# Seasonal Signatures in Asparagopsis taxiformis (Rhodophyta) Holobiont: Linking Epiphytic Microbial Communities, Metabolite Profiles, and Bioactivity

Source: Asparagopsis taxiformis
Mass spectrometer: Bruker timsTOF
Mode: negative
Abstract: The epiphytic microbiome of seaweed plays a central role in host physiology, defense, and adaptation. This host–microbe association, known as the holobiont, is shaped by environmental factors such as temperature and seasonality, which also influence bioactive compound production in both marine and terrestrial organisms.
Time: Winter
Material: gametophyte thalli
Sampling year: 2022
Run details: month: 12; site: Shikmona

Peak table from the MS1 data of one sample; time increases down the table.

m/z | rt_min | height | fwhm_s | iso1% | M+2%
365.2848 | 10.66 | 4.3e3 | 21 | - | -
734.3098 | 10.66 | 4.2e3 | 26 | 34 | -
485.2716 | 10.66 | 3.7e3 | 73 | 39 | -
628.4947 | 10.66 | 2.2e3 | 11 | - | -
710.2660 | 10.66 | 1.9e3 | 22 | - | -
171.1029 | 10.66 | 1.7e3 | 58 | - | -
345.2835 | 10.66 | 1.6e3 | 52 | - | -
900.6778 | 10.69 | 3.0e3 | 17 | - | -
510.2634 | 10.69 | 2.9e3 | 126 | - | -
282.2808 | 10.69 | 2.8e3 | 19 | - | -
198.8980 | 10.69 | 2.4e3 | 49 | - | -
555.3100 | 10.69 | 2.3e3 | 103 | - | -
671.4289 | 10.69 | 2.1e3 | 13 | - | -
731.4415 | 10.69 | 2.0e3 | 32 | - | -
691.2869 | 10.69 | 1.7e3 | 73 | - | -
131.9446 | 10.69 | 1.3e3 | 13 | - | -
549.3836 | 10.72 | 5.1e3 | 81 | 47 | -
403.3252 | 10.72 | 4.3e3 | 85 | 31 | -
732.2952 | 10.72 | 4.2e3 | 8 | - | -
409.3111 | 10.72 | 3.5e3 | 13 | - | -
711.4234 | 10.72 | 2.7e3 | 15 | - | -
549.4225 | 10.72 | 2.4e3 | 70 | - | -
840.6570 | 10.72 | 2.3e3 | 15 | - | -
730.3916 | 10.72 | 2.2e3 | 11 | - | -
621.4820 | 10.72 | 2.2e3 | 80 | - | -
711.5418 | 10.72 | 2.0e3 | 21 | - | -
553.3118 | 10.72 | 1.9e3 | 107 | - | -
531.3732 | 10.72 | 1.8e3 | 56 | - | -
876.6333 | 10.72 | 1.8e3 | 13 | - | -
1012.3781 | 10.72 | 1.7e3 | 17 | - | -
886.6626 | 10.72 | 1.6e3 | 11 | - | -
487.3654 | 10.72 | 1.6e3 | 28 | - | -
688.5144 | 10.72 | 1.5e3 | 9 | - | -
697.5269 | 10.72 | 1.5e3 | 11 | - | -
760.5127 | 10.72 | 1.3e3 | 9 | - | -
230.8312 | 10.75 | 3.1e3 | 108 | - | -
613.3292 | 10.75 | 2.5e3 | 71 | - | -
505.3885 | 10.75 | 2.5e3 | 8 | - | -
939.1411 | 10.75 | 2.5e3 | 9 | - | -
585.3605 | 10.75 | 2.4e3 | 100 | - | -
1026.3959 | 10.75 | 2.3e3 | 30 | - | -
822.4391 | 10.75 | 2.1e3 | 45 | - | -
123.9021 | 10.75 | 2.0e3 | 76 | - | -
691.5194 | 10.75 | 1.9e3 | 60 | - | -
511.2601 | 10.75 | 1.8e3 | 117 | - | -
540.3288 | 10.75 | 1.8e3 | 56 | - | -
966.3726 | 10.75 | 1.5e3 | 24 | - | -
606.4496 | 10.75 | 1.3e3 | 9 | - | -
554.3632 | 10.75 | 1.3e3 | 44 | - | -
548.4253 | 10.78 | 3.7e3 | 103 | - | -
647.3066 | 10.78 | 1.9e3 | 64 | - | -
708.6516 | 10.78 | 1.7e3 | 30 | - | -
774.6351 | 10.78 | 1.6e3 | 37 | - | -
874.5180 | 10.78 | 1.5e3 | 24 | - | -
480.3073 | 10.78 | 1.5e3 | 22 | - | -
725.4014 | 10.78 | 1.2e3 | 15 | - | -
718.6065 | 10.81 | 5.5e3 | 28 | 64 | 31
232.9249 | 10.81 | 4.4e3 | 9 | - | -
737.4695 | 10.81 | 3.9e3 | 53 | - | -
798.3935 | 10.81 | 3.4e3 | 15 | 56 | 48
527.4472 | 10.81 | 3.3e3 | 71 | 42 | -
746.3455 | 10.81 | 3.2e3 | 22 | - | -
537.3955 | 10.81 | 2.9e3 | 66 | 52 | -
365.2186 | 10.81 | 2.8e3 | 62 | - | -
1002.3502 | 10.81 | 2.6e3 | 24 | 45 | 72
878.4694 | 10.81 | 2.4e3 | 57 | - | -
808.4233 | 10.81 | 2.3e3 | 19 | 72 | -
720.5517 | 10.81 | 2.2e3 | 31 | - | -
889.4090 | 10.81 | 1.8e3 | 7 | - | -
598.5045 | 10.81 | 1.8e3 | 13 | - | -
709.5247 | 10.81 | 1.7e3 | 9 | - | -
755.4257 | 10.81 | 1.5e3 | 28 | - | -
673.2948 | 10.81 | 1.4e3 | 17 | - | -
683.4239 | 10.81 | 1.4e3 | 17 | - | -
884.5483 | 10.81 | 1.3e3 | 19 | - | -
756.5296 | 10.81 | 1.2e3 | 13 | - | -
638.2875 | 10.84 | 5.6e3 | 13 | 31 | -
172.9581 | 10.84 | 4.8e3 | 35 | - | -
717.4369 | 10.84 | 4.6e3 | 17 | 55 | -
721.4999 | 10.84 | 4.5e3 | 31 | 44 | 93
569.3293 | 10.84 | 4.4e3 | 61 | 50 | 57
935.4146 | 10.84 | 3.4e3 | 17 | 60 | 54
357.3194 | 10.84 | 3.3e3 | 54 | - | -
154.9476 | 10.84 | 3.2e3 | 55 | - | -
682.6336 | 10.84 | 3.2e3 | 35 | 46 | -
429.2136 | 10.84 | 3.0e3 | 9 | - | -
925.3862 | 10.84 | 2.9e3 | 15 | 51 | 76
611.4533 | 10.84 | 2.6e3 | 19 | - | -
707.4071 | 10.84 | 2.5e3 | 9 | - | -
842.4903 | 10.84 | 2.5e3 | 43 | - | -
719.4842 | 10.84 | 2.4e3 | 11 | - | -
121.0296 | 10.84 | 2.3e3 | 52 | - | -
840.4781 | 10.84 | 2.3e3 | 28 | - | -
732.3298 | 10.84 | 2.3e3 | 19 | - | -
728.6387 | 10.84 | 2.2e3 | 36 | - | -
825.5705 | 10.84 | 2.1e3 | 59 | - | -
718.7948 | 10.84 | 2.0e3 | 9 | - | -
719.2149 | 10.84 | 2.0e3 | 9 | 182 | -
612.5211 | 10.84 | 1.9e3 | 11 | - | -
718.9271 | 10.84 | 1.9e3 | 11 | - | -
718.6670 | 10.84 | 1.9e3 | 9 | 103 | -
719.8359 | 10.84 | 1.8e3 | 9 | - | -
719.8566 | 10.84 | 1.7e3 | 9 | - | -
804.4998 | 10.84 | 1.7e3 | 27 | - | -
815.5882 | 10.84 | 1.6e3 | 22 | - | -
669.4116 | 10.88 | 5.2e3 | 9 | - | -
949.4299 | 10.88 | 4.3e3 | 17 | 52 | 43
597.3684 | 10.88 | 4.1e3 | 75 | 45 | -
501.4168 | 10.88 | 3.8e3 | 65 | - | -
761.5774 | 10.88 | 3.6e3 | 72 | 71 | 47
681.4119 | 10.88 | 3.0e3 | 9 | - | -
443.1416 | 10.88 | 2.7e3 | 64 | - | -
605.4463 | 10.88 | 2.6e3 | 68 | - | -
735.5272 | 10.88 | 2.5e3 | 75 | - | -
425.1855 | 10.88 | 2.3e3 | 63 | - | -
719.1133 | 10.88 | 2.1e3 | 11 | 111 | -
569.2828 | 10.88 | 2.1e3 | 42 | - | -
199.1705 | 10.88 | 2.0e3 | 87 | - | -
718.7321 | 10.88 | 2.0e3 | 9 | 116 | -
514.3608 | 10.88 | 1.8e3 | 41 | - | -
129.0558 | 10.88 | 1.8e3 | 57 | - | -
839.5453 | 10.88 | 1.6e3 | 24 | - | -
174.0775 | 10.88 | 1.6e3 | 30 | - | -
680.3176 | 10.88 | 1.6e3 | 24 | - | -
657.3346 | 10.88 | 1.5e3 | 44 | - | -
776.4312 | 10.88 | 1.3e3 | 9 | - | -
241.0747 | 10.91 | 5.1e3 | 72 | - | -
561.4382 | 10.91 | 4.5e3 | 50 | 43 | -
612.3316 | 10.91 | 3.9e3 | 57 | - | -
288.7790 | 10.91 | 3.7e3 | 40 | - | -
539.3264 | 10.91 | 3.6e3 | 71 | - | -
299.0449 | 10.91 | 3.3e3 | 100 | - | -
525.3109 | 10.91 | 3.2e3 | 89 | - | -
611.3837 | 10.91 | 2.9e3 | 63 | - | -
515.2821 | 10.91 | 2.9e3 | 75 | - | -
127.0014 | 10.91 | 2.5e3 | 73 | - | -
755.5285 | 10.91 | 2.1e3 | 49 | - | -
864.5220 | 10.91 | 2.1e3 | 46 | - | -
669.6049 | 10.91 | 2.0e3 | 46 | - | -
196.8430 | 10.91 | 1.9e3 | 49 | - | -
749.5417 | 10.91 | 1.9e3 | 48 | 69 | -
888.4987 | 10.91 | 1.9e3 | 26 | - | -
253.0939 | 10.91 | 1.7e3 | 56 | - | -
765.5564 | 10.91 | 1.6e3 | 36 | - | -
757.5248 | 10.91 | 1.6e3 | 17 | - | -
455.2719 | 10.91 | 1.6e3 | 60 | - | -
880.4677 | 10.91 | 1.5e3 | 24 | - | -
902.5132 | 10.91 | 1.4e3 | 18 | - | -
840.5901 | 10.91 | 1.4e3 | 13 | - | -
174.8411 | 10.94 | 5.6e3 | 71 | - | -
730.6283 | 10.94 | 4.5e3 | 58 | - | -
725.4412 | 10.94 | 4.2e3 | 24 | 45 | -
536.3533 | 10.94 | 3.3e3 | 60 | - | -
419.1517 | 10.94 | 3.3e3 | 123 | - | -
1119.7126 | 10.94 | 3.1e3 | 7 | 107 | -
738.4716 | 10.94 | 2.8e3 | 50 | 60 | -
1175.7745 | 10.94 | 2.6e3 | 21 | 85 | -
237.0988 | 10.94 | 2.3e3 | 75 | - | -
773.6332 | 10.94 | 2.2e3 | 49 | - | -
790.4489 | 10.94 | 2.1e3 | 13 | - | -
836.4536 | 10.94 | 2.0e3 | 44 | - | -
477.3873 | 10.94 | 2.0e3 | 71 | - | -
742.6550 | 10.94 | 1.8e3 | 34 | - | -
671.2969 | 10.94 | 1.7e3 | 39 | - | -
779.5730 | 10.94 | 1.7e3 | 41 | - | -
741.6446 | 10.94 | 1.7e3 | 44 | - | -
625.3987 | 10.94 | 1.6e3 | 47 | - | -
421.1491 | 10.94 | 1.6e3 | 94 | - | -
835.5576 | 10.97 | 5.0e3 | 13 | 49 | -
221.0674 | 10.97 | 4.3e3 | 72 | - | -
821.5441 | 10.97 | 4.2e3 | 17 | 61 | -
479.3052 | 10.97 | 3.4e3 | 66 | - | -
759.6182 | 10.97 | 2.9e3 | 73 | - | -
284.2617 | 10.97 | 2.8e3 | 30 | - | -
845.6367 | 10.97 | 2.7e3 | 47 | 64 | -
669.3000 | 10.97 | 2.0e3 | 26 | - | -
710.4941 | 10.97 | 1.9e3 | 21 | - | -
290.7758 | 10.97 | 1.3e3 | 12 | - | -
170.8451 | 11.00 | 5.5e3 | 58 | - | -
656.4262 | 11.00 | 3.6e3 | 7 | - | -
850.5061 | 11.00 | 1.7e3 | 37 | - | -
125.8999 | 11.00 | 1.6e3 | 28 | - | -
606.4498 | 11.00 | 1.2e3 | 9 | - | -
913.5823 | 11.03 | 4.7e3 | 7 | - | -
467.3743 | 11.03 | 3.5e3 | 9 | - | -
114.9493 | 11.03 | 3.2e3 | 48 | - | -
363.1850 | 11.03 | 2.6e3 | 90 | - | -
383.1749 | 11.03 | 2.3e3 | 98 | - | -
645.5133 | 11.03 | 1.7e3 | 68 | - | -
731.6274 | 11.03 | 1.7e3 | 49 | - | -
642.5098 | 11.03 | 1.5e3 | 13 | - | -
509.2619 | 11.06 | 5.5e3 | 119 | - | -
726.6258 | 11.06 | 4.0e3 | 41 | 50 | -
598.5429 | 11.06 | 2.6e3 | 18 | 49 | -
126.9221 | 11.06 | 1.5e3 | 16 | - | -
198.8398 | 11.06 | 1.2e3 | 12 | - | -
717.6065 | 11.09 | 4.0e3 | 69 | - | -
101.9338 | 11.09 | 3.8e3 | 69 | - | -
709.4090 | 11.09 | 3.5e3 | 12 | - | -
172.9106 | 11.09 | 2.3e3 | 90 | - | -
722.4226 | 11.09 | 2.0e3 | 10 | - | -
101.9244 | 11.09 | 1.8e3 | 29 | - | -
654.6048 | 11.09 | 1.7e3 | 26 | - | -
948.4090 | 11.09 | 1.6e3 | 10 | - | -
526.3135 | 11.09 | 1.4e3 | 16 | - | -
670.3009 | 11.09 | 1.4e3 | 13 | - | -
486.2746 | 11.09 | 1.4e3 | 23 | - | -
141.0171 | 11.11 | 3.5e3 | 52 | - | -
740.6412 | 11.11 | 3.3e3 | 43 | - | -
709.4902 | 11.11 | 3.1e3 | 30 | - | -
759.5097 | 11.11 | 2.9e3 | 42 | 68 | -
711.4237 | 11.11 | 2.3e3 | 6 | - | -
760.4382 | 11.11 | 2.3e3 | 11 | - | -
760.6207 | 11.11 | 2.1e3 | 78 | - | -
832.6779 | 11.14 | 5.2e3 | 83 | 52 | -
367.1626 | 11.14 | 2.7e3 | 70 | - | -
798.5571 | 11.14 | 2.4e3 | 22 | - | -
796.4147 | 11.14 | 2.3e3 | 10 | - | -
806.4442 | 11.14 | 2.1e3 | 9 | - | -
820.4603 | 11.14 | 1.9e3 | 12 | - | -
659.4297 | 11.14 | 1.9e3 | 6 | - | -
665.4900 | 11.14 | 1.9e3 | 92 | - | -
320.9992 | 11.14 | 1.5e3 | 6 | - | -
242.8305 | 11.14 | 1.4e3 | 19 | - | -
612.3856 | 11.14 | 1.0e3 | 8 | - | -
723.4548 | 11.16 | 4.4e3 | 88 | - | -
575.4325 | 11.16 | 4.2e3 | 9 | 47 | -
353.3431 | 11.16 | 4.0e3 | 11 | - | -
244.8283 | 11.16 | 2.3e3 | 49 | - | -
719.4459 | 11.16 | 1.5e3 | 6 | - | -
292.8925 | 11.16 | 1.5e3 | 12 | - | -
800.5630 | 11.19 | 2.0e3 | 19 | - | -
487.2690 | 11.19 | 1.9e3 | 67 | - | -
343.0206 | 11.19 | 1.7e3 | 5 | - | -
791.5322 | 11.19 | 1.7e3 | 12 | - | -
134.8655 | 11.19 | 1.5e3 | 54 | - | -
132.8679 | 11.19 | 1.4e3 | 13 | - | -
593.4413 | 11.19 | 1.3e3 | 6 | - | -
813.5740 | 11.21 | 3.2e3 | 16 | 56 | -
311.1178 | 11.21 | 2.4e3 | 116 | - | -
591.4304 | 11.21 | 1.7e3 | 71 | - | -
799.5584 | 11.24 | 3.5e3 | 19 | - | -
678.3613 | 11.24 | 1.8e3 | 9 | - | -
352.2053 | 11.24 | 1.1e3 | 12 | - | -
214.8598 | 11.27 | 1.8e3 | 41 | - | -
789.5300 | 11.27 | 1.7e3 | 14 | - | -
563.4326 | 11.31 | 3.5e3 | 11 | 41 | -
556.3021 | 11.31 | 2.3e3 | 8 | - | -
680.3183 | 11.31 | 2.2e3 | 10 | - | -
326.2709 | 11.31 | 2.1e3 | 13 | - | -
131.9446 | 11.31 | 2.0e3 | 34 | - | -
640.3022 | 11.33 | 5.1e3 | 11 | 34 | -
476.2761 | 11.33 | 4.0e3 | 10 | - | -
496.2825 | 11.33 | 3.2e3 | 12 | - | -
405.0375 | 11.33 | 1.9e3 | 8 | - | -
641.4998 | 11.33 | 1.4e3 | 5 | - | -
391.0217 | 11.35 | 2.0e3 | 8 | - | -
687.5053 | 11.35 | 2.0e3 | 14 | - | -
218.8527 | 11.39 | 1.4e3 | 31 | - | -
445.3692 | 11.42 | 2.9e3 | 7 | - | -
505.3902 | 11.42 | 2.6e3 | 6 | - | -
491.3753 | 11.42 | 2.5e3 | 6 | - | -
512.2399 | 11.44 | 3.5e3 | 12 | - | -
144.9238 | 11.44 | 1.1e3 | 5 | - | -
720.2959 | 11.46 | 2.2e3 | 6 | - | -
316.7798 | 11.48 | 1.9e3 | 35 | - | -
695.4280 | 11.51 | 4.2e3 | 9 | 48 | -
356.8486 | 11.53 | 2.9e3 | 29 | - | -
199.8975 | 11.53 | 2.1e3 | 34 | - | -
237.9161 | 11.53 | 2.1e3 | 19 | - | -
197.9020 | 11.53 | 1.5e3 | 14 | - | -
376.8557 | 11.55 | 1.6e3 | 6 | - | -
134.8653 | 11.55 | 1.6e3 | 13 | - | -
789.5312 | 11.55 | 1.1e3 | 11 | - | -
234.9209 | 11.57 | 1.7e3 | 24 | - | -
378.8518 | 11.59 | 1.6e3 | 11 | - | -
814.5761 | 11.59 | 1.6e3 | 17 | - | -
239.9118 | 11.59 | 1.5e3 | 17 | - | -
174.9541 | 11.61 | 2.2e3 | 14 | - | -
318.8853 | 11.63 | 4.5e3 | 13 | - | -
240.9082 | 11.63 | 3.1e3 | 19 | - | -
119.9245 | 11.66 | 4.2e3 | 12 | - | -
416.8148 | 11.66 | 4.2e3 | 17 | - | -
176.9496 | 11.66 | 3.1e3 | 21 | - | -
420.9722 | 11.66 | 2.8e3 | 13 | - | -
176.8845 | 11.66 | 2.6e3 | 20 | - | -
358.8446 | 11.66 | 1.7e3 | 17 | - | -
217.8543 | 11.68 | 4.1e3 | 43 | - | -
100.9680 | 11.68 | 3.2e3 | 18 | - | -
320.8815 | 11.68 | 2.8e3 | 13 | - | -
280.8681 | 11.68 | 2.5e3 | 14 | - | -
279.8710 | 11.68 | 2.4e3 | 16 | - | -
156.9435 | 11.68 | 1.8e3 | 13 | - | -
338.7609 | 11.68 | 1.6e3 | 12 | - | -
500.7792 | 11.68 | 1.3e3 | 5 | - | -
137.8919 | 11.70 | 4.3e3 | 27 | - | -
511.1824 | 11.70 | 4.0e3 | 13 | 45 | -
360.8391 | 11.70 | 3.3e3 | 11 | - | -
202.8908 | 11.70 | 2.5e3 | 10 | - | -
438.8176 | 11.70 | 2.2e3 | 12 | - | -
300.8752 | 11.70 | 2.0e3 | 11 | - | -
199.8514 | 11.70 | 1.9e3 | 36 | - | -
420.8066 | 11.70 | 1.6e3 | 8 | - | -
382.8423 | 11.70 | 1.3e3 | 9 | - | -
178.8442 | 11.72 | 4.2e3 | 13 | - | -
418.8114 | 11.72 | 4.2e3 | 14 | - | -
436.8208 | 11.72 | 3.1e3 | 16 | - | -
160.9349 | 11.72 | 1.7e3 | 9 | - | -
298.8790 | 11.72 | 1.7e3 | 13 | - | -
417.8144 | 11.72 | 1.6e3 | 9 | - | -
138.8902 | 11.72 | 1.2e3 | 10 | - | -
294.8316 | 11.74 | 2.1e3 | 11 | - | -
180.8423 | 11.76 | 4.2e3 | 14 | - | -
257.8470 | 11.76 | 1.6e3 | 14 | - | -
354.8536 | 11.78 | 4.0e3 | 22 | - | -
236.8616 | 11.80 | 1.3e3 | 11 | - | -
274.8801 | 11.83 | 5.3e3 | 15 | - | -
196.8691 | 11.83 | 2.9e3 | 18 | - | -
134.9733 | 11.83 | 2.3e3 | 14 | - | -
300.8108 | 11.85 | 1.7e3 | 18 | - | -
302.8340 | 11.86 | 1.7e3 | 12 | - | -
138.8753 | 11.88 | 1.5e3 | 7 | - | -
156.9213 | 11.90 | 3.5e3 | 55 | - | -
180.9264 | 11.90 | 2.3e3 | 23 | - | -
246.8984 | 11.92 | 4.8e3 | 17 | - | -
118.9519 | 11.92 | 2.6e3 | 29 | - | -
288.8881 | 11.92 | 1.5e3 | 9 | - | -
342.8268 | 11.92 | 1.4e3 | 13 | - | -
286.8909 | 11.94 | 3.6e3 | 19 | - | -
392.8552 | 11.94 | 3.2e3 | 25 | - | -
429.2134 | 11.94 | 2.6e3 | 16 | - | -
458.8272 | 11.94 | 2.4e3 | 38 | - | -
498.8193 | 11.94 | 1.5e3 | 20 | - | -
119.9471 | 11.94 | 1.5e3 | 10 | - | -
138.9106 | 11.96 | 5.1e3 | 61 | - | -
178.9031 | 11.98 | 5.1e3 | 51 | - | -
339.0037 | 12.00 | 1.4e3 | 8 | - | -
237.8711 | 12.02 | 2.1e3 | 22 | - | -
132.9232 | 12.02 | 1.5e3 | 18 | - | -
239.8719 | 12.03 | 1.7e3 | 11 | - | -
116.9724 | 12.03 | 1.6e3 | 19 | - | -
368.8839 | 12.05 | 1.2e3 | 8 | - | -
238.8702 | 12.07 | 2.5e3 | 21 | - | -
159.8939 | 12.07 | 1.7e3 | 11 | - | -
242.8735 | 12.07 | 1.6e3 | 11 | - | -
240.8711 | 12.09 | 3.7e3 | 16 | - | -
234.8724 | 12.09 | 1.8e3 | 16 | - | -
580.8131 | 12.09 | 1.7e3 | 31 | - | -
160.8925 | 12.09 | 1.5e3 | 12 | - | -
350.8395 | 12.11 | 4.7e3 | 36 | - | -
718.7613 | 12.13 | 2.4e3 | 22 | - | -
162.8936 | 12.13 | 2.3e3 | 23 | - | -
216.9345 | 12.13 | 1.3e3 | 14 | - | -
456.8041 | 12.15 | 4.9e3 | 32 | - | -
428.8609 | 12.15 | 1.8e3 | 21 | - | -
579.8122 | 12.15 | 1.7e3 | 19 | - | -
156.8949 | 12.15 | 1.5e3 | 14 | - | -
390.8320 | 12.16 | 4.2e3 | 38 | - | -
192.9117 | 12.16 | 2.8e3 | 71 | - | -
496.7961 | 12.16 | 2.8e3 | 35 | - | -
368.8493 | 12.16 | 1.7e3 | 32 | - | -
362.8907 | 12.16 | 1.6e3 | 15 | - | -
474.8480 | 12.16 | 1.6e3 | 38 | - | -
668.7326 | 12.16 | 1.4e3 | 16 | - | -
350.8704 | 12.18 | 3.7e3 | 50 | - | -
522.8066 | 12.18 | 2.1e3 | 37 | - | -
562.7686 | 12.18 | 2.0e3 | 28 | - | -
347.8870 | 12.20 | 5.0e3 | 24 | - | -
456.8349 | 12.20 | 3.3e3 | 32 | - | -
824.7252 | 12.20 | 3.0e3 | 24 | - | -
482.8717 | 12.20 | 2.0e3 | 22 | - | -
562.8000 | 12.20 | 1.7e3 | 29 | - | -
640.7824 | 12.20 | 1.5e3 | 18 | - | -
930.6886 | 12.20 | 1.3e3 | 16 | - | -
162.9602 | 12.22 | 4.1e3 | 54 | - | -
423.8185 | 12.22 | 2.1e3 | 14 | - | -
403.8224 | 12.22 | 1.7e3 | 18 | - | -
665.7799 | 12.22 | 1.5e3 | 11 | - | -
546.8253 | 12.23 | 4.3e3 | 26 | - | -
246.9428 | 12.23 | 2.3e3 | 45 | - | -
273.8835 | 12.23 | 1.7e3 | 42 | - | -
367.8834 | 12.25 | 4.9e3 | 21 | 24 | -
284.8677 | 12.25 | 4.9e3 | 44 | - | -
140.9782 | 12.25 | 3.8e3 | 53 | - | -
375.8551 | 12.25 | 3.2e3 | 21 | - | -
270.9429 | 12.25 | 2.3e3 | 126 | - | -
540.8202 | 12.25 | 1.7e3 | 40 | - | -
632.7937 | 12.25 | 1.7e3 | 10 | - | -
646.7854 | 12.25 | 1.1e3 | 12 | - | -
310.9355 | 12.27 | 2.5e3 | 50 | - | -
395.8508 | 12.27 | 2.1e3 | 28 | - | -
417.8616 | 12.27 | 1.8e3 | 36 | - | -
628.7712 | 12.27 | 1.4e3 | 21 | - | -
184.9680 | 12.27 | 1.3e3 | 31 | - | -
384.8768 | 12.28 | 1.9e3 | 34 | - | -
416.8421 | 12.30 | 3.9e3 | 39 | - | -
401.8706 | 12.30 | 2.3e3 | 37 | - | -
428.8373 | 12.30 | 1.9e3 | 26 | - | -
376.9071 | 12.32 | 3.5e3 | 44 | - | -
434.8536 | 12.32 | 2.3e3 | 64 | - | -
